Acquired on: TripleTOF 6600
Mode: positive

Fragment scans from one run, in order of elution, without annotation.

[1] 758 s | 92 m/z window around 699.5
653.596:999 602.758:822 524.646:767 624.527:767 513.653:759 600.707:753 593.645:748 625.679:733 655.770:715 643.653:708 638.632:705 624.698:698 613.678:691 581.638:673

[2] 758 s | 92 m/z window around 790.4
638.624:999 593.664:963 691.635:939 574.727:795 670.637:694 676.725:663 666.531:659 751.919:629 690.601:603 663.716:591 652.642:586 638.565:580 627.582:575 627.651:575

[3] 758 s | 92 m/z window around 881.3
921.994:999 641.614:611 737.535:596 827.679:568 664.663:565 781.604:552 661.632:536 677.694:514 637.667:499 609.663:487 716.619:470 923.442:467 697.589:463 689.695:461

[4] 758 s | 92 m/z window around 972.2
830.571:999 826.694:997 733.629:900 918.457:788 716.584:773 792.650:773 873.591:768 686.680:757 836.637:752 770.564:721 767.651:720 760.624:717 872.597:682 834.499:668

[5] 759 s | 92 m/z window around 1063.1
999.432:999 832.573:590 920.474:508 900.496:502 898.406:501 683.523:486 804.547:475 781.542:468 894.647:445 873.568:440 988.354:438 972.471:435 963.453:433 952.430:430

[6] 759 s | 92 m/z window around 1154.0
932.391:999 910.379:881 926.555:854 1023.326:673 1001.346:665 997.458:664 980.414:659 973.431:656 921.425:639 908.383:634 974.419:583 968.492:582 949.621:576 1061.552:533

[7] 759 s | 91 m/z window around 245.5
269.955:999 271.953:826 223.987:355 223.062:325 182.958:325 149.021:253 279.155:221 281.046:180 205.082:174 214.912:174 217.106:171 273.952:170 239.085:161 207.029:147

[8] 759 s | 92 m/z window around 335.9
281.049:999 297.078:750 301.137:644 282.049:233 299.060:230 298.081:199 360.884:171 283.048:162 313.904:153 371.098:116 308.086:116 335.216:112 355.072:103 358.888:98

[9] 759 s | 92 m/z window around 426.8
441.803:999 445.785:867 371.794:805 421.322:736 404.794:647 399.341:600 449.780:598 430.889:472 401.229:469 214.916:442 422.326:415 449.805:403 445.115:397 255.192:392

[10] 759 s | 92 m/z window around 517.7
441.799:999 445.792:854 442.797:407 443.795:274 446.794:268 449.786:268 371.790:199 439.802:187 447.794:169 482.823:149 486.823:126 459.806:118 463.800:112 450.786:82

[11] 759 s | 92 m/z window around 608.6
355.070:999 480.726:921 610.179:636 532.781:633 529.725:612 501.733:576 498.732:575 570.694:553 510.685:542 504.770:539 540.721:539 531.713:534 549.198:522 465.724:518

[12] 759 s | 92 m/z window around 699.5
668.646:999 524.764:948 564.737:853 543.694:837 611.659:819 510.720:811 593.745:807 584.692:801 551.755:778 537.225:767 598.652:743 645.700:701 580.686:698 625.659:690

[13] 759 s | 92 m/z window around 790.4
585.735:999 674.565:834 661.677:826 634.578:809 717.682:799 602.701:760 608.590:736 600.681:675 705.601:670 625.675:631 686.605:631 676.708:626 1108.544:611 702.576:608

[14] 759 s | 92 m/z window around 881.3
712.019:999 748.551:951 792.656:941 701.552:921 694.639:916 694.688:916 716.568:787 698.612:778 730.648:759 636.750:742 921.990:731 778.615:672 754.555:661 751.564:660

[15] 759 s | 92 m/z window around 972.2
848.659:999 775.484:891 798.617:872 860.433:805 671.588:770 717.586:735 798.547:711 808.555:650 929.563:627 828.665:625 805.928:617 714.609:611 834.450:594 748.525:563

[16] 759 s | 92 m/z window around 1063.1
745.670:999 948.488:876 933.373:828 808.531:771 793.606:763 770.565:752 906.509:734 828.601:702 996.728:684 1007.488:645 853.692:634 974.478:592 955.305:586 900.498:569

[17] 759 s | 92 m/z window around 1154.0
969.441:999 892.483:767 862.525:754 903.511:707 899.499:641 1036.382:620 921.552:584 787.631:540 947.487:527 924.421:520 923.525:520 1013.475:511 1001.471:508 871.473:505

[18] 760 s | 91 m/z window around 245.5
269.955:999 271.954:998 223.060:459 223.987:328 182.958:303 279.155:281 149.021:273 273.953:240 217.104:232 281.050:203 239.086:200 205.084:199 214.915:184 190.937:155

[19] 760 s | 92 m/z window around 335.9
281.048:999 297.077:794 301.137:608 282.048:292 299.063:260 298.080:240 283.047:168 313.900:157 355.068:134 351.208:123 360.880:114 371.099:113 272.884:102 335.216:99

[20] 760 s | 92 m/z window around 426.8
371.794:999 449.788:998 441.796:861 445.790:838 393.294:665 429.093:645 421.326:629 443.798:508 404.792:502 255.193:490 320.916:487 417.798:484 432.886:484 414.802:474

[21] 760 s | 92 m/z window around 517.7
441.798:999 445.792:746 442.796:367 449.785:293 446.793:281 371.791:246 443.799:230 482.821:141 486.816:137 463.804:136 459.807:116 439.800:114 447.791:109 404.790:87

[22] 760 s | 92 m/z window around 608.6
550.708:999 355.067:816 530.746:665 513.782:589 516.706:574 559.735:529 446.796:519 524.631:496 540.146:470 499.767:468 532.648:466 593.690:457 501.753:452 497.728:435

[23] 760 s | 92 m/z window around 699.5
610.638:999 682.715:704 577.734:625 412.859:567 288.909:556 558.620:546 654.787:517 574.671:508 554.805:499 601.641:496 614.656:477 598.684:471 597.622:471 593.668:469

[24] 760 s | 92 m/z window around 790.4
684.638:999 739.729:890 672.583:849 659.513:770 350.892:741 729.659:737 597.651:733 709.628:726 689.560:716 682.729:641 679.925:640 662.663:632 418.875:614 622.648:613

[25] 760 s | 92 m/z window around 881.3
785.635:999 777.574:726 735.591:669 922.009:666 718.630:661 704.622:655 700.475:653 674.691:641 671.564:639 753.642:602 722.672:590 710.547:585 690.521:577 760.367:567

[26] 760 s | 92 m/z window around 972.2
811.600:999 746.565:830 814.630:634 721.497:628 857.581:616 844.502:611 814.475:600 807.504:598 804.662:597 782.590:589 771.819:584 720.471:565 864.441:550 824.487:537

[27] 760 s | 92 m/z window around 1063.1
920.406:999 852.311:739 819.497:725 789.456:712 969.407:710 893.376:681 834.464:659 731.593:617 892.472:605 876.675:600 873.576:599 868.479:597 830.094:584 817.564:579

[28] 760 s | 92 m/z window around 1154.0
866.403:999 1053.354:918 897.522:890 930.496:777 921.363:773 890.531:759 881.999:756 860.452:747 856.539:745 798.514:719 995.405:714 943.398:695 938.354:693 1000.394:671

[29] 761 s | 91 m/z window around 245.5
269.957:999 271.953:825 223.061:354 223.986:343 279.156:334 149.021:310 182.961:303 217.104:240 281.049:219 273.951:206 239.090:198 207.027:195 205.082:191 214.915:156

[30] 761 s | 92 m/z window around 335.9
281.050:999 297.080:787 301.139:656 299.067:305 282.048:266 298.078:235 283.045:202 360.884:157 313.902:138 308.085:125 302.137:99 355.065:98 335.215:94 358.891:94

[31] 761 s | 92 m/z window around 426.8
449.788:999 445.791:945 371.792:911 393.290:825 441.794:717 425.213:597 392.812:578 467.807:570 404.786:504 214.918:488 432.877:459 385.225:424 385.826:406 367.795:388

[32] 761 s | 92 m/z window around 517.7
441.799:999 445.791:880 442.796:387 449.785:348 371.795:271 446.792:262 443.794:261 439.799:157 486.821:143 482.827:142 459.812:131 463.802:123 447.791:112 372.792:80

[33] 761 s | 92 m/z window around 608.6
563.725:999 554.754:991 355.065:923 566.771:751 560.743:747 356.065:661 528.686:625 444.780:592 525.711:563 559.713:539 555.727:537 564.703:521 559.887:498 501.770:491

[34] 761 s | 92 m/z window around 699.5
620.695:999 612.707:851 543.633:748 474.848:724 557.634:703 640.668:696 540.711:693 574.788:659 572.637:658 604.682:648 554.723:594 627.633:574 601.662:562 588.696:556

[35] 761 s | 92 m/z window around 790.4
656.640:999 699.638:996 643.695:887 633.637:880 631.679:879 729.572:872 637.683:781 713.614:754 544.669:753 214.913:749 657.608:724 692.620:708 811.414:689 696.566:674

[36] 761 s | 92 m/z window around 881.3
711.499:999 705.546:968 724.619:763 809.570:691 658.540:623 758.491:613 721.571:598 795.674:571 761.536:559 665.668:548 726.544:546 713.555:541 690.611:532 783.616:510

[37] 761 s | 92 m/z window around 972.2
878.550:999 722.692:954 716.638:950 859.594:936 806.634:907 796.607:901 758.659:879 856.499:831 851.648:828 796.463:801 791.798:799 788.517:797 780.591:793 767.562:786

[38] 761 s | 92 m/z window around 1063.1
925.431:999 874.394:971 927.524:823 950.517:596 947.536:595 911.617:583 845.522:562 918.510:468 896.376:463 884.416:460 685.507:455 938.423:414 871.572:399 850.433:394

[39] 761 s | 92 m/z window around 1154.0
938.463:999 892.774:928 977.450:874 838.610:809 799.616:790 970.374:774 959.507:770 948.472:765 811.505:708 1013.588:692 976.576:679 968.378:677 956.434:672 926.467:662

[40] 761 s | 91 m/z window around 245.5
269.956:999 271.955:827 223.061:416 149.019:341 279.155:324 182.960:314 223.986:302 205.082:247 273.952:229 217.103:199 281.045:189 214.915:173 239.091:170 190.938:148

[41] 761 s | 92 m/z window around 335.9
281.048:999 297.081:636 301.138:619 282.046:310 299.068:251 298.080:186 283.043:155 360.885:153 313.903:151 308.087:118 272.877:109 302.141:106 351.211:103 300.873:101

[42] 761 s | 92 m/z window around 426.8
449.788:999 445.790:928 441.798:794 371.790:599 393.293:485 404.784:453 399.342:424 442.796:387 392.808:377 425.216:356 302.811:346 443.802:332 421.324:328 320.917:304

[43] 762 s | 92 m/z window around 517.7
441.798:999 445.792:827 442.798:375 443.796:342 446.795:311 371.789:287 449.785:250 459.810:228 439.803:147 463.798:147 447.789:103 482.823:99 404.790:97 460.810:79

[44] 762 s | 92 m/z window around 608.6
355.063:999 484.719:654 553.675:627 595.702:594 627.264:591 496.736:577 442.801:560 555.719:538 553.703:537 536.811:529 453.742:519 535.662:493 615.131:472 524.689:471

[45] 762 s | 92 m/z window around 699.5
556.726:999 632.587:825 610.803:785 632.732:692 588.654:668 609.634:627 601.746:623 625.723:609 341.011:586 686.646:555 610.630:549 662.598:545 660.672:544 288.923:540

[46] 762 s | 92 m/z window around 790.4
620.606:999 719.538:947 593.703:938 673.685:916 659.609:865 712.593:857 669.633:830 816.435:825 633.579:807 628.742:804 617.772:798 588.679:779 566.743:764 651.289:737

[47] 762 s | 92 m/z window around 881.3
755.485:999 775.585:857 791.457:786 922.001:764 688.539:734 678.650:728 704.566:705 753.605:691 743.650:686 731.581:680 826.492:643 777.691:624 776.621:623 693.617:589

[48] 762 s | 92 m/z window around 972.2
812.486:999 796.513:951 774.525:900 779.566:828 824.541:774 742.508:735 838.511:702 823.505:696 692.428:639 680.586:633 849.948:629 751.573:591 749.975:591 836.619:585

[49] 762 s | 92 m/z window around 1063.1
843.578:999 821.536:821 817.463:819 937.418:790 924.456:784 909.363:778 898.440:773 852.438:753 946.463:705 937.527:702 927.424:699 928.587:699 869.503:676 861.476:673

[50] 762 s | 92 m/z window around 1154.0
886.463:999 863.511:986 844.582:975 847.410:879 997.417:848 938.405:822 1006.345:799 844.548:780 841.335:779 921.465:764 1014.407:748 874.557:744 872.456:743 977.398:734

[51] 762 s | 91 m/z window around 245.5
269.955:999 271.953:946 223.062:418 182.959:335 223.988:326 279.155:248 149.020:245 239.086:199 273.955:181 214.914:180 230.885:166 217.104:161 190.940:160 281.049:157

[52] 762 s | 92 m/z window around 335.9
281.047:999 301.138:530 297.080:523 282.047:243 299.071:220 283.046:160 298.079:142 360.883:131 313.904:127 358.887:105 308.087:96 355.063:94 302.141:91 272.872:91

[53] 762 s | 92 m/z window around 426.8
441.801:999 445.794:869 449.784:746 404.787:642 371.787:590 421.328:574 442.799:516 432.875:475 449.810:468 255.191:440 382.806:426 415.206:421 425.212:410 386.752:406

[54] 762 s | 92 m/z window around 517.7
441.797:999 445.792:708 442.796:348 449.784:271 443.800:268 446.790:251 371.790:220 482.823:140 439.803:130 447.794:125 459.808:123 486.823:106 463.805:101 404.785:100

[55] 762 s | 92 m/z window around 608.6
524.711:999 543.673:767 481.737:721 579.674:646 527.758:617 615.139:616 525.778:600 607.252:562 539.764:561 481.677:559 524.736:492 530.719:479 562.752:478 609.265:447

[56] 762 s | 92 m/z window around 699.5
527.745:999 597.680:701 631.687:699 510.731:688 630.629:612 626.670:610 598.593:596 557.728:534 341.012:514 583.838:504 557.640:493 648.604:487 639.697:484 506.784:470

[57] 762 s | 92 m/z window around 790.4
638.654:999 656.742:826 694.665:822 664.558:751 602.712:715 671.563:647 657.607:640 718.619:614 697.581:604 663.629:590 660.578:588 631.616:575 672.640:566 594.669:533

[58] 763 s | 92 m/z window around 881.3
750.015:999 782.614:953 667.568:817 819.710:696 717.598:684 838.191:634 791.571:616 751.582:600 748.620:599 721.726:588 683.566:572 676.622:569 658.683:562 848.583:531

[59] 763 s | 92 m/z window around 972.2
875.620:999 755.541:928 722.671:908 828.630:875 795.674:857 767.493:842 668.735:786 650.596:775 796.498:715 687.576:708 850.521:689 831.463:681 815.460:675 288.913:631

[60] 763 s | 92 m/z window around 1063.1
868.569:999 825.559:429 856.579:397 837.451:353 905.467:326 904.419:306 859.442:298 739.623:295 948.473:292 922.500:288 835.562:274 806.525:270 791.603:267 879.591:261

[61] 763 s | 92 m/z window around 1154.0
932.576:999 1052.575:862 972.512:638 968.334:573 952.557:568 910.583:555 878.518:545 868.449:542 1017.466:522 982.429:513 765.669:509 926.311:498 913.444:494 980.504:480

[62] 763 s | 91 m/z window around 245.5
269.955:999 271.954:953 223.062:432 279.157:333 182.959:310 223.986:294 281.046:251 149.021:229 217.105:223 205.083:213 273.952:190 207.029:185 239.086:178 214.913:171

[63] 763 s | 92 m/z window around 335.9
281.048:999 297.079:580 301.139:538 282.047:235 299.071:188 360.884:166 283.045:166 298.081:164 313.899:117 371.097:101 355.065:93 358.885:92 272.873:87 335.217:85

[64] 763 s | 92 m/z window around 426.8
441.793:999 449.786:991 445.793:873 393.291:631 371.794:525 421.326:523 430.892:447 404.791:398 214.916:365 445.124:360 319.813:354 373.798:324 357.075:311 446.795:303

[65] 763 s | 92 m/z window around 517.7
441.797:999 445.791:860 442.795:372 449.785:308 371.792:298 443.797:283 446.790:267 482.823:159 463.799:140 447.791:135 459.803:132 439.800:125 486.816:125 404.787:112

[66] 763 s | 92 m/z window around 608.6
355.068:999 547.752:632 596.696:621 595.648:543 628.269:538 578.797:535 569.419:531 545.650:482 585.787:480 592.670:464 491.692:458 563.792:453 506.729:447 548.089:446

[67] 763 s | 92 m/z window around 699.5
578.616:999 652.719:979 621.746:956 603.633:942 626.648:919 559.690:907 598.670:899 588.621:853 646.605:812 638.613:807 636.673:806 540.719:780 647.711:772 647.664:732

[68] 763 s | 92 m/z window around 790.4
664.587:999 584.671:986 657.640:732 596.719:698 652.647:625 288.920:572 688.660:562 650.682:546 683.720:533 663.605:525 648.739:519 709.704:489 673.661:476 597.693:449

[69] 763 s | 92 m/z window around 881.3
778.509:999 730.533:691 800.599:651 699.567:642 748.564:630 746.540:629 733.609:623 706.565:612 698.642:608 634.715:580 797.545:578 716.508:548 787.689:539 777.549:535

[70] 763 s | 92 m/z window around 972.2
753.746:999 789.503:944 744.591:917 735.591:759 764.632:697 763.620:696 656.697:645 810.528:638 765.602:619 731.534:606 671.701:580 866.420:577 752.522:576 862.394:576

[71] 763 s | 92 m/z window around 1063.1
875.480:999 807.496:925 747.559:857 887.637:790 932.483:663 926.417:660 814.415:619 789.531:610 840.561:594 826.556:589 882.564:573 809.486:549 732.584:522 922.647:513

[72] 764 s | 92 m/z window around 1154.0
976.523:999 836.520:925 1003.452:916 1050.271:888 1033.408:881 1032.582:880 970.640:854 960.294:849 915.469:829 820.477:785 799.574:775 928.472:742 856.463:713 958.450:707

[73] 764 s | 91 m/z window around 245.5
269.954:999 271.953:886 223.061:436 182.959:337 223.987:294 279.156:272 214.913:215 281.047:213 149.020:204 273.952:194 217.102:184 205.081:165 239.087:154 207.029:152

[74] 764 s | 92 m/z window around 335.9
281.047:999 297.080:670 301.139:559 282.049:223 299.062:205 298.080:202 283.046:164 313.903:156 360.883:141 355.066:125 358.887:123 308.085:117 335.212:95 351.210:91

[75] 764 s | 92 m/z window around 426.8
441.798:999 449.789:976 445.793:811 371.795:739 399.340:612 421.322:591 442.792:548 393.301:510 385.799:492 413.801:451 446.795:426 214.915:393 431.800:391 445.120:389

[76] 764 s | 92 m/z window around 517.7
441.798:999 445.790:701 442.797:362 449.785:262 371.792:253 443.796:243 446.791:226 459.807:174 463.803:149 439.801:138 447.791:132 486.814:107 482.822:103 404.789:89

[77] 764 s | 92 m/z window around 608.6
355.065:999 498.738:838 442.798:718 556.754:676 555.713:659 548.847:607 527.713:564 556.648:563 487.722:512 469.735:502 214.915:489 610.190:455 541.708:429 441.794:416

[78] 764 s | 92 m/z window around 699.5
512.682:999 595.734:909 585.554:867 474.842:841 572.657:792 642.133:769 522.693:757 597.719:741 569.717:724 601.761:710 613.612:683 689.147:652 670.619:643 665.686:640

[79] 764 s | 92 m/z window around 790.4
652.682:999 649.601:808 654.628:730 637.714:720 601.687:674 646.562:645 686.691:637 579.773:636 666.606:546 656.593:541 649.505:539 541.681:492 650.614:485 639.655:481

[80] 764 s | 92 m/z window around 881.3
787.690:999 921.998:888 626.728:827 719.560:750 624.648:699 784.826:641 761.619:632 755.689:629 756.511:629 748.513:626 739.683:622 712.581:611 685.535:599 684.654:599

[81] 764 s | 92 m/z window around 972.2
824.547:999 759.570:599 892.449:584 798.732:553 772.463:544 715.046:523 886.595:518 693.105:515 873.613:514 805.396:494 754.514:478 817.428:466 715.592:465 681.564:454

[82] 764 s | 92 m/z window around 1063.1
911.538:999 879.534:532 849.488:502 845.629:401 894.433:392 895.434:371 850.497:362 846.450:361 816.484:355 796.509:350 918.458:334 848.563:321 826.630:317 912.391:312

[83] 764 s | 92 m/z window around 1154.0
970.461:999 962.471:995 980.363:954 981.473:904 924.489:878 906.491:869 906.563:869 840.646:837 989.663:807 949.386:791 937.429:785 944.451:739 890.608:718 878.470:713

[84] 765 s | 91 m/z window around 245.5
269.955:999 271.952:792 223.060:345 182.959:341 223.986:255 279.156:237 149.020:200 273.951:195 281.047:189 214.915:187 217.103:152 239.085:139 205.083:138 190.939:126

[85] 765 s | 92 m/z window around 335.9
281.047:999 297.078:705 301.137:591 299.065:311 282.047:251 283.046:202 298.079:184 313.901:183 360.882:176 358.887:126 308.084:122 355.064:121 302.141:110 335.217:98

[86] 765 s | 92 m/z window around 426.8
449.783:999 441.796:969 445.791:696 393.293:645 371.792:634 421.324:558 399.343:512 430.883:495 453.794:495 450.784:494 425.207:449 445.117:440 447.786:426 432.882:411

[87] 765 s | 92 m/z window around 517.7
441.798:999 445.792:739 442.797:342 443.796:268 371.791:258 449.787:255 446.794:218 459.805:177 482.826:175 439.798:148 463.802:122 486.814:120 447.793:109 404.786:95

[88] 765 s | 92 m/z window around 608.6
556.732:999 442.796:933 559.715:763 508.175:727 574.761:725 585.739:707 535.660:700 565.770:696 555.691:665 608.682:647 576.714:629 526.724:601 567.700:600 553.696:593

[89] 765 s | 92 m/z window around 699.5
614.635:999 618.662:907 648.681:782 554.734:746 632.774:676 486.865:656 614.733:642 676.679:599 571.730:597 620.648:574 619.636:573 665.698:544 605.660:519 429.085:517

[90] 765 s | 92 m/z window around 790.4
597.644:999 666.692:844 645.564:831 746.533:829 653.612:806 749.454:767 620.660:756 604.621:746 674.600:667 777.489:651 765.976:646 662.690:631 677.603:578 735.647:570

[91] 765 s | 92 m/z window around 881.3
715.646:999 769.603:814 730.576:793 922.020:769 913.208:725 694.639:703 682.693:697 754.462:696 674.511:693 792.553:676 752.502:659 719.510:644 704.706:637 702.672:637
